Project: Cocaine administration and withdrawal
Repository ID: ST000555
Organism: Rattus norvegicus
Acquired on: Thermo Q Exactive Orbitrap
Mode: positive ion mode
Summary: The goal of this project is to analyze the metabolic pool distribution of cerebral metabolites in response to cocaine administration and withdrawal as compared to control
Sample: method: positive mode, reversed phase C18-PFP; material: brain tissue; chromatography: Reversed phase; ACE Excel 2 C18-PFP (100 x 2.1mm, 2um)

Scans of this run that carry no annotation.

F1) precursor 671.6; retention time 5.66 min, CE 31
strong (>30%): 303.2
medium (5-30%): 304.2 369.5 653.0
weak (<5%): 291.5 370.5 435.5 579.8 655.6

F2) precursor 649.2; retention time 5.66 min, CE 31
strong (>30%): 321.3 616.9 647.6
medium (5-30%): 241.5 264.9 359.5 413.5 441.6 602.3 617.8 619.9 630.6 631.6 649.3

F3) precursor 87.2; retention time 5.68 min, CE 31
strong (>30%): 55.1 69.1
medium (5-30%): 57.2

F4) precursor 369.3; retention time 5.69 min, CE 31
strong (>30%): 135.2 147.1 161.1 175.2 189.1 203.2 215.2 229.2 233.3 243.2 257.3 259.2 273.3 287.3

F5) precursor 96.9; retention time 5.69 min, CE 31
strong (>30%): 55.1 69.0
medium (5-30%): 79.1

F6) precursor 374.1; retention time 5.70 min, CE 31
strong (>30%): 357.1
medium (5-30%): 313.0 339.3 341.3 343.2 345.1 355.1
weak (<5%): 281.3 284.4 299.4 328.9 340.6 346.8 358.2

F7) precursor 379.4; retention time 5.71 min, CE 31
strong (>30%): 361.0
medium (5-30%): 145.0 216.8 288.8 289.9 346.3 347.3 362.0
weak (<5%): 216.0 305.1 319.2 333.2 335.4 348.5

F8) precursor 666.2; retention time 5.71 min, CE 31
strong (>30%): 289.0 603.7 633.5 647.6 649.1
medium (5-30%): 319.4 360.5 504.9 577.3 590.9 607.2 634.3 635.4 664.7

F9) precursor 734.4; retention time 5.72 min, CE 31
strong (>30%): 319.4 365.2 366.2 674.7 690.5 701.5 702.5 703.6 705.3 714.1 715.6 716.6 717.5
medium (5-30%): 700.7

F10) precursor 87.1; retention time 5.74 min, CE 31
strong (>30%): 55.2 69.2
medium (5-30%): 57.2

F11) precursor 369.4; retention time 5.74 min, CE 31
strong (>30%): 135.2 147.2 149.1 161.2 175.1 189.2 203.2 215.2 233.3 243.2 257.3 259.3 273.3 287.3

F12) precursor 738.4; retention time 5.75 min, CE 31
strong (>30%): 289.1 361.0 433.0 504.8 721.1
medium (5-30%): 288.4 360.2 432.4 503.6 576.3 577.1 648.5 649.2 720.4
